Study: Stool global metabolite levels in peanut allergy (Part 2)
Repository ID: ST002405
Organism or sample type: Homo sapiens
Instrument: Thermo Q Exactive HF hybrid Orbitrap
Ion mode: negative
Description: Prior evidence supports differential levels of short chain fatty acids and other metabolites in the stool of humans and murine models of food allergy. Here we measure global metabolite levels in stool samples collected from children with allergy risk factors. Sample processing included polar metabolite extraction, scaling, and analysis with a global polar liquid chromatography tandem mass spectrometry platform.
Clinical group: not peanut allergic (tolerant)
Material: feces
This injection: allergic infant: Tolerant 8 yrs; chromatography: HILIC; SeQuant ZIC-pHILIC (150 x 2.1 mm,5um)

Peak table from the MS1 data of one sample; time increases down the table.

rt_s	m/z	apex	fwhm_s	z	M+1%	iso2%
378	155.001	1.3e5	11	-	-	-
378	158.089	9.8e4	21	-	-	-
378	107.060	9.1e4	7	-	-	-
378	160.427	9.0e4	9	-	-	-
378	349.078	7.3e4	22	-	-	-
378	228.136	7.2e4	32	-	-	-
378	246.611	7.1e4	19	-	-	-
378	114.055	6.0e4	16	-	-	-
378	272.114	5.3e4	6	-	-	-
378	151.417	5.2e4	4	-	-	-
378	80.964	4.5e4	44	-	-	-
378	457.281	4.5e4	13	-	-	-
378	329.183	4.2e4	11	-	-	-
379	124.006	2.4e5	13	-	-	-
379	157.123	1.2e5	17	-	-	-
379	115.076	1.2e5	21	-	-	-
379	183.065	1.1e5	12	-	-	-
379	145.079	8.6e4	17	-	-	-
379	130.087	7.9e4	18	-	-	-
379	298.141	7.1e4	37	-	-	-
379	131.034	6.4e4	24	-	-	-
379	481.280	6.0e4	26	-	-	-
379	185.081	5.5e4	29	-	-	-
379	123.901	4.8e4	25	-	-	-
379	241.646	4.6e4	17	-	-	-
379	232.139	4.1e4	11	-	-	-
380	110.957	2.1e5	10	-	-	-
380	185.045	1.2e5	26	-	-	-
380	136.081	1.0e5	14	-	-	-
380	210.088	8.5e4	26	-	-	-
380	87.030	6.8e4	11	-	-	-
380	507.296	6.1e4	10	-	-	-
380	127.039	5.6e4	18	-	-	-
380	297.171	5.3e4	27	-	-	-
380	329.160	4.9e4	20	-	-	-
380	302.087	4.7e4	12	-	-	-
380	313.165	4.6e4	18	-	-	-
380	267.124	4.2e4	27	-	-	-
380	223.060	3.8e4	14	-	-	-
382	165.030	1.4e5	23	-	-	-
382	240.136	1.3e5	25	-	-	-
382	188.092	1.2e5	61	-	-	-
382	172.061	1.1e5	26	-	-	-
382	101.023	1.0e5	17	-	-	-
382	151.082	1.0e5	6	-	-	-
382	233.103	9.8e4	36	-	-	-
382	282.110	7.3e4	6	-	-	-
382	245.139	7.1e4	46	-	-	-
382	243.081	6.5e4	21	-	-	-
382	257.139	6.4e4	11	-	-	-
382	294.044	5.9e4	13	-	-	-
382	301.165	5.7e4	27	-	-	-
382	373.177	5.7e4	23	-	-	-
382	177.771	5.6e4	22	-	-	-
382	74.989	5.6e4	17	-	-	-
382	235.118	5.4e4	24	-	-	-
382	296.626	5.1e4	11	-	-	-
382	218.624	5.0e4	11	-	-	-
382	207.049	4.8e4	9	-	-	-
382	485.229	4.5e4	8	-	-	-
382	121.785	4.3e4	6	-	-	-
382	228.132	3.6e4	17	-	-	-
383	219.087	2.4e5	34	-	-	-
383	188.056	2.2e5	15	-	-	-
383	144.975	1.7e5	15	-	-	-
383	202.108	1.6e5	21	-	-	-
383	147.065	1.6e5	14	-	-	-
383	219.107	1.5e5	30	-	-	-
383	143.107	1.5e5	50	-	-	-
383	244.130	1.2e5	15	-	-	-
383	230.029	1.1e5	17	-	-	-
383	258.145	1.0e5	28	-	-	-
383	174.076	9.9e4	18	-	-	-
383	163.060	9.8e4	20	-	-	-
383	151.755	8.7e4	11	3	22	-
383	201.077	8.6e4	17	-	-	-
383	149.060	8.6e4	10	-	-	-
383	183.035	8.5e4	14	-	-	-
383	261.097	7.3e4	7	-	-	-
383	115.039	7.3e4	31	-	-	-
383	315.145	7.2e4	14	-	-	-
383	150.055	7.0e4	8	-	-	-
383	129.018	6.9e4	22	-	-	-
383	159.029	6.3e4	20	-	-	-
383	234.169	6.0e4	27	-	-	-
383	206.123	5.5e4	41	-	-	-
383	210.077	5.4e4	6	-	-	-
383	179.099	5.3e4	8	-	-	-
383	203.092	5.3e4	18	-	-	-
383	181.017	5.2e4	13	-	-	-
383	154.050	5.2e4	13	-	-	-
383	212.092	5.1e4	25	-	-	-
383	219.131	5.1e4	15	-	-	-
385	174.055	2.2e5	13	-	-	-
385	107.060	1.4e5	10	-	-	-
385	183.066	1.1e5	20	-	-	-
385	189.040	1.1e5	18	-	-	-
385	245.066	9.5e4	32	-	-	-
385	253.144	9.4e4	33	-	-	-
385	182.027	7.3e4	17	-	-	-
385	129.055	6.3e4	18	-	-	-
385	183.774	6.3e4	17	-	-	-
385	124.039	5.8e4	11	-	-	-
385	244.028	5.6e4	14	-	-	-
385	143.034	5.2e4	8	-	-	-
385	315.127	5.0e4	7	-	-	-
385	343.103	4.9e4	16	-	-	-
385	148.081	4.7e4	17	-	-	-
385	167.988	4.7e4	10	-	-	-
386	121.028	1.4e5	12	-	-	-
386	136.081	1.3e5	10	-	-	-
386	161.045	1.3e5	17	-	-	-
386	317.150	1.0e5	37	-	-	-
386	159.755	7.6e4	24	-	-	-
386	197.045	6.7e4	25	-	-	-
386	359.207	6.7e4	12	-	-	-
386	288.156	6.2e4	14	-	-	-
386	249.098	6.0e4	11	-	-	-
386	87.008	5.9e4	47	-	-	-
386	133.049	5.0e4	7	-	-	-
386	594.260	4.6e4	22	-	-	-
386	371.266	4.3e4	19	-	-	-
386	98.024	4.2e4	17	-	-	-
386	239.128	4.1e4	8	-	-	-
386	267.160	3.5e4	8	-	-	-
387	215.128	2.5e5	21	1	17	-
387	169.061	2.2e5	10	-	-	-
387	144.030	2.1e5	5	-	-	-
387	198.077	1.8e5	34	-	-	-
387	240.087	1.4e5	21	-	-	-
387	282.062	1.3e5	19	-	-	-
387	247.039	1.2e5	18	-	-	-
387	184.043	1.1e5	12	-	-	-
387	257.067	1.0e5	45	-	-	-
387	271.155	1.0e5	41	-	-	-
387	206.075	9.1e4	26	-	-	-
387	222.077	8.2e4	21	-	-	-
387	73.035	7.8e4	20	-	-	-
387	155.034	6.5e4	9	-	-	-
387	163.006	6.4e4	11	-	-	-
387	197.056	5.2e4	19	-	-	-
387	88.039	5.0e4	40	-	-	-
387	242.111	4.7e4	12	-	-	-
387	95.979	4.6e4	5	-	-	-
387	276.165	4.4e4	8	-	-	-
387	421.260	4.2e4	28	-	-	-
387	224.092	4.0e4	6	-	-	-
387	232.065	4.0e4	16	-	-	-
389	210.126	1.1e5	26	-	-	-
389	273.170	1.0e5	28	-	-	-
389	129.019	7.4e4	19	-	-	-
389	135.044	6.9e4	37	-	-	-
389	171.138	5.8e4	42	-	-	-
389	151.417	5.3e4	19	-	-	-
389	287.113	5.3e4	33	-	-	-
389	227.026	4.5e4	11	-	-	-
389	161.081	4.3e4	5	-	-	-
389	92.020	4.3e4	17	-	-	-
389	194.057	3.8e4	18	-	-	-
389	261.061	3.6e4	21	-	-	-
389	269.139	3.6e4	16	-	-	-
389	252.033	3.5e4	9	-	-	-
390	218.123	9.4e4	76	-	-	-
390	225.113	8.3e4	16	-	-	-
390	174.056	8.3e4	8	-	-	-
390	150.056	7.9e4	9	-	-	-
390	225.076	6.4e4	22	-	-	-
390	88.039	6.1e4	61	-	-	-
390	177.076	5.7e4	21	-	-	-
390	166.050	5.5e4	36	-	-	-
390	156.030	5.2e4	11	-	-	-
390	73.177	4.8e4	10	-	-	-
390	139.039	4.4e4	12	-	-	-
390	150.411	4.4e4	5	-	-	-
390	273.062	4.4e4	43	-	-	-
390	103.998	4.2e4	17	-	-	-
390	228.095	4.1e4	12	-	-	-
391	143.071	1.6e5	9	-	-	-
391	130.050	1.5e5	10	-	-	-
391	455.265	1.2e5	52	-	-	-
391	147.066	1.0e5	10	-	-	-
391	135.073	9.9e4	28	-	-	-
391	156.041	9.6e4	18	-	-	-
391	190.017	8.4e4	14	-	-	-
391	307.571	7.0e4	15	-	-	-
391	210.040	6.6e4	21	-	-	-
391	151.417	6.1e4	46	-	-	-
391	159.066	5.1e4	7	-	-	-
391	263.157	5.0e4	28	-	-	-
391	175.102	5.0e4	17	-	-	-
391	230.067	4.8e4	5	-	-	-
391	243.149	4.2e4	15	-	-	-
391	233.154	4.1e4	29	-	-	-
391	261.134	4.0e4	12	-	-	-
391	317.652	3.9e4	20	-	-	-
391	274.141	3.5e4	31	-	-	-
393	133.050	1.7e5	8	-	-	-
393	107.060	1.6e5	14	-	-	-
393	213.088	1.1e5	22	-	-	-
393	164.549	8.7e4	10	-	-	-
393	84.950	8.4e4	9	-	-	-
393	271.584	7.0e4	26	2	39	-
393	135.045	6.0e4	23	-	-	-
393	171.138	5.9e4	27	-	-	-
393	635.308	5.8e4	40	1	49	-
393	163.007	4.4e4	10	-	-	-
394	141.055	1.8e5	21	-	-	-
394	262.083	6.8e4	19	-	-	-
394	251.056	6.7e4	18	-	-	-
394	168.427	6.4e4	13	-	-	-
394	84.950	6.2e4	13	-	-	-
394	115.039	5.1e4	14	-	-	-
394	93.000	5.1e4	7	-	-	-
394	179.100	5.0e4	14	-	-	-
394	225.051	4.5e4	16	-	-	-
394	129.055	4.2e4	25	-	-	-
394	114.936	4.0e4	16	-	-	-
396	263.115	1.4e5	25	1	17	-
396	115.076	6.7e4	14	-	-	-
396	259.119	5.3e4	29	-	-	-
396	143.034	4.0e4	10	-	-	-
396	214.018	3.8e4	13	-	-	-
397	164.057	1.8e5	18	-	-	-
397	133.050	1.8e5	13	-	-	-
397	143.071	1.5e5	14	-	-	-
397	145.050	7.2e4	18	-	-	-
397	88.048	6.6e4	24	-	-	-
397	317.197	6.4e4	39	-	-	-
397	212.056	6.2e4	6	-	-	-
397	227.630	4.2e4	31	-	-	-
397	196.061	3.9e4	38	-	-	-
398	169.050	1.2e5	23	-	-	-
398	130.050	1.0e5	8	-	-	-
398	130.087	9.4e4	37	-	-	-
398	106.042	7.0e4	10	-	-	-
398	233.104	5.1e4	11	-	-	-
398	137.079	5.0e4	34	-	-	-
398	292.140	4.2e4	24	-	-	-
398	95.979	4.0e4	39	-	-	-
400	175.024	1.5e5	19	-	-	-
400	144.066	1.2e5	24	-	-	-
400	139.039	4.7e4	7	-	-	-
400	191.002	4.3e4	11	-	-	-
400	197.046	4.3e4	16	-	-	-
400	136.407	3.9e4	17	-	-	-
400	188.075	3.8e4	18	-	-	-
400	127.039	3.6e4	29	-	-	-
401	136.081	9.4e4	17	-	-	-
401	93.000	6.7e4	13	-	-	-
401	109.029	4.3e4	17	-	-	-
401	145.080	3.7e4	22	-	-	-
402	143.107	1.1e5	18	-	-	-
402	149.060	7.7e4	28	-	-	-
402	332.099	5.1e4	31	-	-	-
402	123.901	4.7e4	10	-	-	-
402	167.035	4.4e4	20	-	-	-
402	168.066	3.6e4	20	-	-	-
404	151.083	2.3e5	41	-	-	-
404	207.087	2.0e5	25	-	-	-
404	73.017	1.2e5	10	-	-	-
404	159.755	5.7e4	8	-	-	-
404	167.034	3.8e4	23	-	-	-
405	142.050	1.7e5	36	-	-	-
405	187.108	1.5e5	29	-	-	-
405	141.055	8.8e4	6	-	-	-
405	143.034	5.7e4	11	-	-	-
405	137.079	4.9e4	25	-	-	-
405	157.061	4.6e4	15	-	-	-
405	182.045	4.4e4	41	-	-	-
405	230.102	4.0e4	16	-	-	-
406	257.082	5.7e4	14	-	-	-
406	137.024	3.9e4	21	-	-	-
406	114.935	3.9e4	21	-	-	-
406	134.047	3.7e4	12	-	-	-
408	245.093	1.1e5	16	1	28	-
408	311.135	6.4e4	23	-	-	-
408	209.056	5.8e4	19	-	-	-
408	137.024	4.8e4	17	-	-	-
408	130.050	4.5e4	17	-	-	-
408	227.056	3.9e4	22	-	-	-
408	235.171	3.7e4	36	-	-	-
408	103.020	3.6e4	13	-	-	-
409	147.066	7.6e4	15	-	-	-
409	314.125	4.3e4	33	-	-	-
411	145.050	6.4e4	23	-	-	-
411	141.055	4.9e4	17	-	-	-
411	234.098	4.5e4	25	-	-	-
411	184.061	3.9e4	18	-	-	-
413	306.058	1.1e5	19	-	-	-
413	216.087	5.1e4	56	-	-	-
413	127.039	4.1e4	34	-	-	-
413	80.011	3.9e4	15	-	-	-
413	157.061	3.8e4	15	-	-	-
414	249.098	2.1e5	25	1	12	-
414	324.023	9.8e4	23	-	-	-
414	158.094	7.8e4	30	-	-	-
414	143.034	6.0e4	24	-	-	-
414	186.059	5.0e4	14	-	-	-
414	96.976	3.7e4	19	-	-	-
414	138.055	3.6e4	26	-	-	-
416	103.058	3.7e4	22	-	-	-
416	165.076	3.5e4	6	-	-	-
417	116.071	8.2e4	48	-	-	-
417	164.047	4.8e4	15	-	-	-
417	213.113	4.0e4	38	-	-	-
417	123.901	3.6e4	19	-	-	-
419	206.049	6.9e4	25	-	-	-
419	154.050	6.4e4	21	-	-	-
419	96.969	5.9e4	38	-	-	-
419	203.093	4.0e4	28	-	-	-
419	160.427	3.7e4	20	-	-	-
420	177.076	1.2e5	31	-	-	-
420	251.115	1.0e5	24	-	-	-
420	206.996	9.8e4	42	-	-	-
420	180.107	9.3e4	43	-	-	-
420	415.676	8.0e4	44	-	-	-
420	163.024	5.8e4	21	-	-	-
420	351.113	5.1e4	21	-	-	-
420	277.116	4.8e4	39	-	-	-
420	114.935	4.8e4	27	-	-	-
420	184.072	4.8e4	19	-	-	-
420	144.029	4.5e4	14	-	-	-
422	201.076	1.5e5	25	1	12	-
422	284.125	1.3e5	44	1	17	-
422	216.033	1.2e5	18	-	-	-
422	128.035	6.0e4	7	-	-	-
422	165.074	5.8e4	12	-	-	-
422	144.030	5.5e4	15	-	-	-
422	216.051	5.2e4	24	-	-	-
422	299.113	4.5e4	32	-	-	-
422	153.066	3.7e4	20	-	-	-
422	135.073	3.5e4	11	-	-	-
422	138.055	3.5e4	17	-	-	-
423	165.041	1.3e5	22	-	-	-
423	116.071	9.5e4	25	-	-	-
423	149.081	5.2e4	25	-	-	-
423	273.088	4.9e4	31	-	-	-
423	156.077	4.4e4	25	-	-	-
423	832.359	4.4e4	60	-	-	-
423	173.095	3.8e4	15	-	-	-
423	245.078	3.6e4	21	-	-	-
425	189.040	1.5e5	61	-	-	-
425	153.022	9.7e4	9	-	-	-
425	361.223	6.6e4	52	-	-	-
425	198.077	5.3e4	27	-	-	-
425	181.061	3.5e4	41	-	-	-
426	80.011	4.8e4	38	-	-	-
426	98.024	3.7e4	29	-	-	-
428	188.092	1.9e5	53	-	-	-
428	128.035	1.0e5	20	-	-	-
428	203.103	8.2e4	27	-	-	-
428	115.076	7.8e4	24	-	-	-
428	180.108	7.2e4	47	-	-	-
428	73.040	4.2e4	12	-	-	-
428	184.061	4.2e4	10	-	-	-
428	141.019	4.1e4	10	-	-	-
428	286.093	3.6e4	32	-	-	-
429	133.050	1.5e5	22	-	-	-
429	171.066	1.4e5	25	-	-	-
429	170.045	1.2e5	23	-	-	-
429	212.056	1.1e5	46	-	-	-
429	135.066	5.5e4	9	-	-	-
429	135.045	5.5e4	27	-	-	-
429	113.024	3.8e4	37	-	-	-
429	98.024	3.6e4	24	-	-	-
431	153.022	1.2e5	5	-	-	-
431	101.023	7.4e4	24	-	-	-
431	157.013	4.7e4	18	-	-	-
431	129.055	4.3e4	15	-	-	-
431	89.038	4.0e4	25	-	-	-
432	176.056	6.7e4	30	-	-	-
432	228.087	5.6e4	39	-	-	-
432	166.957	3.5e4	40	-	-	-
433	121.029	1.2e5	22	-	-	-
433	107.049	8.8e4	17	-	-	-
433	321.083	7.5e4	23	-	-	-
433	230.075	4.7e4	25	-	-	-
433	142.050	4.7e4	14	-	-	-
433	89.008	4.6e4	12	-	-	-
433	134.065	4.1e4	28	-	-	-
434	115.076	7.6e4	20	-	-	-
434	90.027	4.8e4	40	-	-	-
434	145.050	4.8e4	21	-	-	-
434	123.901	4.5e4	18	-	-	-
434	190.071	3.9e4	30	-	-	-
434	254.086	3.6e4	20	-	-	-
436	140.968	2.4e5	15	-	-	-
436	158.045	9.8e4	24	-	-	-
436	227.067	7.9e4	26	-	-	-
436	204.030	6.5e4	20	-	-	-
436	181.061	4.4e4	15	-	-	-
436	96.976	3.8e4	17	-	-	-
436	179.038	3.7e4	18	-	-	-
437	166.054	2.5e5	268	1	6	-
437	318.158	1.4e5	17	2	40	-
437	89.008	3.9e4	25	-	-	-
438	637.324	1.1e5	17	1	34	-
438	211.769	9.1e4	22	3	59	-
438	141.019	4.0e4	11	-	-	-
438	169.050	3.7e4	27	-	-	-
